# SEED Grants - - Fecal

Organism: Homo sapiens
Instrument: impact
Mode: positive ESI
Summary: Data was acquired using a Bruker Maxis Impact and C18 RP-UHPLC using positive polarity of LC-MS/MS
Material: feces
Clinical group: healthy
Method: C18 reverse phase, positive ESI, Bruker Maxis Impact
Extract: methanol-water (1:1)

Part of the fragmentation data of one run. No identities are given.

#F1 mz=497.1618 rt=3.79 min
- (125.059,7)
- (151.039,100)
- (152.042,13)
- (153.053,9)
- (169.049,11)
- (181.049,8)
- (185.080,34)
- (233.078,9)
- (251.163,23)
- (254.101,6)
- (267.119,22)
- (267.154,11)
- (268.124,6)
- (289.100,9)
- (289.138,7)
- (295.080,11)
- (301.094,12)
- (477.283,6)
- (478.303,6)
- (494.278,8)
- (495.255,23)
- (495.296,20)

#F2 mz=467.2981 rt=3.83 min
- (89.059,43)
- (102.068,19)
- (133.085,35)
- (149.093,15)
- (153.092,16)
- (156.076,17)
- (167.068,14)
- (177.112,14)
- (261.105,18)
- (267.154,19)
- (344.171,13)
- (351.171,14)
- (447.251,15)
- (447.285,22)
- (449.248,28)
- (449.295,16)
- (450.249,20)
- (451.280,17)
- (453.238,16)
- (464.250,20)
- (464.303,15)
- (465.249,100)

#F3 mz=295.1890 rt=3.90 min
- (95.085,43)
- (105.069,52)
- (107.085,58)
- (109.066,35)
- (109.100,37)
- (119.083,54)
- (123.079,56)
- (125.060,41)
- (131.085,39)
- (133.100,46)
- (135.079,43)
- (145.100,47)
- (147.117,46)
- (149.131,39)
- (153.092,35)
- (165.120,37)
- (167.058,33)
- (211.076,82)
- (215.022,44)
- (275.209,54)
- (276.195,100)
- (293.223,61)

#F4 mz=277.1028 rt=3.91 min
- (81.070,7)
- (91.052,7)
- (105.069,9)
- (107.048,14)
- (108.043,7)
- (109.075,22)
- (109.101,7)
- (119.085,10)
- (133.064,10)
- (133.101,7)
- (135.082,8)
- (146.096,10)
- (149.095,9)
- (159.089,6)
- (160.110,11)
- (179.153,13)
- (207.030,15)
- (225.044,12)
- (261.197,7)
- (262.133,8)
- (275.174,7)
- (277.103,100)

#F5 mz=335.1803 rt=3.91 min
- (105.033,2)
- (107.048,9)
- (123.078,2)
- (125.061,2)
- (133.062,3)
- (147.078,3)
- (149.059,9)
- (149.099,2)
- (150.062,5)
- (163.111,2)
- (167.069,2)
- (180.067,2)
- (181.049,3)
- (225.043,2)
- (317.184,2)
- (317.221,2)
- (318.209,4)
- (319.206,3)
- (319.241,2)
- (333.164,6)
- (333.215,4)
- (335.181,100)

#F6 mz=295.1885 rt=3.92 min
- (93.069,11)
- (95.084,12)
- (105.070,13)
- (107.050,29)
- (107.085,13)
- (109.066,12)
- (109.098,11)
- (122.059,12)
- (125.059,13)
- (135.080,13)
- (145.099,13)
- (147.115,11)
- (149.095,11)
- (197.010,11)
- (207.122,16)
- (248.199,16)
- (276.195,100)
- (277.198,30)
- (277.224,18)
- (279.203,11)
- (293.177,12)
- (293.219,12)

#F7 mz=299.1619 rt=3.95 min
- (93.069,21)
- (95.050,20)
- (95.085,23)
- (99.044,41)
- (107.049,100)
- (107.084,19)
- (109.063,18)
- (119.084,22)
- (121.100,19)
- (123.081,23)
- (133.100,17)
- (135.115,30)
- (137.058,18)
- (137.097,19)
- (141.091,16)
- (145.100,35)
- (147.079,18)
- (163.111,47)
- (187.112,17)
- (205.118,17)
- (247.130,24)
- (265.142,67)

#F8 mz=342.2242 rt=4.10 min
- (95.049,13)
- (99.042,11)
- (105.033,28)
- (107.085,19)
- (109.101,21)
- (119.083,13)
- (123.080,12)
- (125.093,15)
- (136.075,17)
- (136.112,16)
- (137.095,14)
- (154.123,22)
- (163.073,35)
- (164.108,13)
- (180.138,31)
- (182.115,15)
- (198.148,100)
- (210.112,38)
- (221.113,12)
- (228.121,16)
- (296.222,14)
- (342.224,36)

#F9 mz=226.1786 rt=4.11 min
- (77.039,12)
- (79.054,28)
- (91.053,21)
- (93.069,65)
- (95.049,26)
- (95.085,43)
- (97.028,12)
- (105.033,100)
- (105.069,13)
- (107.048,29)
- (107.083,15)
- (108.080,13)
- (109.100,12)
- (117.069,18)
- (119.083,14)
- (121.065,20)
- (121.101,13)
- (135.117,49)
- (145.100,62)
- (146.103,17)
- (149.059,85)
- (163.110,48)

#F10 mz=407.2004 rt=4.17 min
- (105.069,6)
- (111.044,6)
- (121.066,6)
- (125.096,12)
- (171.101,7)
- (189.111,7)
- (203.091,9)
- (227.126,29)
- (228.132,7)
- (233.112,8)
- (245.138,17)
- (251.123,100)
- (252.127,14)
- (265.140,10)
- (275.125,6)
- (290.209,6)
- (293.132,18)
- (373.184,8)
- (389.191,11)
- (405.188,22)
- (405.227,31)
- (407.200,77)

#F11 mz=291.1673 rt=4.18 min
- (105.069,11)
- (120.080,3)
- (132.080,6)
- (133.099,3)
- (149.120,3)
- (153.054,17)
- (176.139,3)
- (189.064,3)
- (194.080,4)
- (203.083,4)
- (219.075,12)
- (220.083,13)
- (233.090,43)
- (234.095,8)
- (247.103,10)
- (272.199,9)
- (274.215,12)
- (275.135,6)
- (275.213,5)
- (276.144,6)
- (289.143,3)
- (291.168,100)

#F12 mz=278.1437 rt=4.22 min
- (95.057,7)
- (95.085,7)
- (105.070,9)
- (109.101,7)
- (137.095,10)
- (151.122,21)
- (152.130,15)
- (155.104,9)
- (179.153,10)
- (185.082,8)
- (201.093,7)
- (203.093,22)
- (211.063,8)
- (221.104,33)
- (229.073,25)
- (235.215,24)
- (247.083,52)
- (248.088,8)
- (260.199,7)
- (263.209,100)
- (265.094,16)
- (276.192,9)

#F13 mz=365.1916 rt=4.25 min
- (107.086,10)
- (109.065,14)
- (123.042,10)
- (123.079,19)
- (124.085,10)
- (125.095,10)
- (149.059,17)
- (154.123,11)
- (167.069,11)
- (176.106,14)
- (181.049,13)
- (192.100,35)
- (204.042,11)
- (249.144,10)
- (267.160,11)
- (345.178,17)
- (345.252,10)
- (349.248,21)
- (363.178,38)
- (363.213,36)
- (363.264,16)
- (365.192,100)

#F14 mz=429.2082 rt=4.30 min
- (95.084,11)
- (97.102,14)
- (123.079,17)
- (125.096,18)
- (139.074,17)
- (141.090,12)
- (147.116,12)
- (149.096,11)
- (153.090,11)
- (155.102,13)
- (167.070,17)
- (189.109,14)
- (197.078,13)
- (209.117,19)
- (220.094,11)
- (227.123,14)
- (245.135,15)
- (426.289,12)
- (427.194,97)
- (427.215,100)
- (427.261,14)
- (429.213,24)

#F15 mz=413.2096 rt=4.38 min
- (93.070,7)
- (107.085,9)
- (109.064,7)
- (123.080,7)
- (125.093,7)
- (133.099,10)
- (149.095,7)
- (165.088,8)
- (167.103,7)
- (183.099,8)
- (197.078,10)
- (206.152,13)
- (207.138,9)
- (211.092,8)
- (211.141,7)
- (227.124,10)
- (245.135,7)
- (393.274,8)
- (410.283,30)
- (411.198,19)
- (411.276,29)
- (413.210,100)

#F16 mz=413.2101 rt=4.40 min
- (93.070,3)
- (95.085,3)
- (121.101,4)
- (123.078,4)
- (124.111,4)
- (125.094,4)
- (137.059,3)
- (137.095,4)
- (149.094,4)
- (153.089,5)
- (163.074,3)
- (189.114,3)
- (206.153,5)
- (207.136,3)
- (209.115,4)
- (292.222,6)
- (310.234,3)
- (393.273,7)
- (410.285,27)
- (411.192,21)
- (411.284,13)
- (413.210,100)

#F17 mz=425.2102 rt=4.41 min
- (107.085,10)
- (123.078,9)
- (124.111,15)
- (125.095,15)
- (137.059,14)
- (153.092,10)
- (160.075,9)
- (211.129,8)
- (227.127,17)
- (231.052,9)
- (245.066,9)
- (263.207,9)
- (281.217,12)
- (351.213,21)
- (409.212,9)
- (422.223,16)
- (422.248,17)
- (422.294,9)
- (423.199,40)
- (423.228,47)
- (423.277,60)
- (425.209,100)

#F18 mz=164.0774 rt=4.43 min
- (77.038,17)
- (78.043,2)
- (95.048,32)
- (105.034,100)
- (106.038,6)

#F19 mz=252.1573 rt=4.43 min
- (81.070,6)
- (91.052,7)
- (93.070,6)
- (95.058,19)
- (105.033,100)
- (105.071,12)
- (119.082,7)
- (122.061,5)
- (125.099,6)
- (126.087,10)
- (133.098,7)
- (151.116,6)
- (152.130,9)
- (163.074,38)
- (165.137,6)
- (193.168,76)
- (194.172,13)
- (207.184,16)
- (208.127,6)
- (235.180,50)
- (235.217,35)
- (236.182,11)

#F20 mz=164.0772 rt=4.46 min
- (77.038,19)
- (95.048,21)
- (96.050,5)
- (105.034,100)
- (106.037,12)

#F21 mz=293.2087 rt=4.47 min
- (93.070,7)
- (95.085,7)
- (97.061,6)
- (107.086,10)
- (119.083,7)
- (125.059,9)
- (133.100,7)
- (145.100,6)
- (147.114,6)
- (149.061,6)
- (151.109,8)
- (163.111,7)
- (165.137,6)
- (166.143,5)
- (179.150,10)
- (195.182,9)
- (246.218,14)
- (249.229,19)
- (274.215,38)
- (275.217,8)
- (277.226,100)
- (291.207,6)

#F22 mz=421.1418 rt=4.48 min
- (81.070,2)
- (107.086,2)
- (109.100,4)
- (121.100,2)
- (125.094,2)
- (133.100,2)
- (135.079,2)
- (137.096,2)
- (149.131,2)
- (155.107,2)
- (159.114,3)
- (161.133,2)
- (173.118,2)
- (189.111,2)
- (227.126,2)
- (229.142,3)
- (269.171,5)
- (277.213,2)
- (405.271,2)
- (418.238,2)
- (419.238,17)
- (421.143,100)

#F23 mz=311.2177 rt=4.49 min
- (95.084,9)
- (105.032,17)
- (107.049,6)
- (107.084,10)
- (109.063,9)
- (109.100,6)
- (119.085,9)
- (123.079,7)
- (125.060,8)
- (131.083,6)
- (133.100,7)
- (135.079,8)
- (137.093,7)
- (139.121,8)
- (145.098,9)
- (147.115,7)
- (149.058,21)
- (149.094,8)
- (209.200,9)
- (291.240,13)
- (309.200,100)
- (309.250,47)

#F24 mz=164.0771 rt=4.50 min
- (77.038,24)
- (95.048,28)
- (105.034,100)
- (106.038,9)

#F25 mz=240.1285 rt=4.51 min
- (77.038,4)
- (95.048,5)
- (105.033,100)
- (106.036,10)
- (163.074,24)
- (164.077,3)

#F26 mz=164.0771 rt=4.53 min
- (77.038,23)
- (95.048,30)
- (96.051,2)
- (105.034,100)
- (106.037,9)

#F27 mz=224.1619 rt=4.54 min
- (91.054,10)
- (93.069,10)
- (94.065,9)
- (105.068,6)
- (107.085,5)
- (117.069,15)
- (118.064,8)
- (119.071,13)
- (120.078,10)
- (121.088,6)
- (122.095,4)
- (125.095,5)
- (131.083,4)
- (132.081,6)
- (134.095,100)
- (135.101,8)
- (144.080,4)
- (145.088,8)
- (146.096,11)
- (158.093,5)
- (173.118,4)
- (188.142,6)

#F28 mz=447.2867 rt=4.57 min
- (95.085,2)
- (97.101,2)
- (107.085,2)
- (123.079,9)
- (125.095,6)
- (137.095,2)
- (143.106,2)
- (151.073,3)
- (155.106,3)
- (171.101,4)
- (189.110,5)
- (227.126,17)
- (243.120,5)
- (245.136,7)
- (261.108,4)
- (335.178,4)
- (413.211,7)
- (414.216,2)
- (444.271,3)
- (445.212,3)
- (445.263,5)
- (447.287,100)

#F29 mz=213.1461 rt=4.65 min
- (77.039,7)
- (79.053,17)
- (81.069,21)
- (85.065,5)
- (91.054,18)
- (93.069,19)
- (95.049,16)
- (95.085,7)
- (97.064,7)
- (105.033,100)
- (105.069,16)
- (106.036,9)
- (107.085,16)
- (109.066,4)
- (115.051,4)
- (131.083,7)
- (133.101,14)
- (135.115,7)
- (149.058,47)
- (149.133,5)
- (150.061,7)
- (159.113,5)

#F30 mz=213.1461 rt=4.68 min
- (77.039,5)
- (79.055,4)
- (81.069,7)
- (91.053,9)
- (93.069,8)
- (95.049,12)
- (97.064,4)
- (99.083,2)
- (105.001,3)
- (105.033,100)
- (105.069,4)
- (106.036,9)
- (107.084,6)
- (119.084,3)
- (133.100,7)
- (141.018,3)
- (149.057,38)
- (150.062,6)
- (196.204,5)
- (199.059,3)
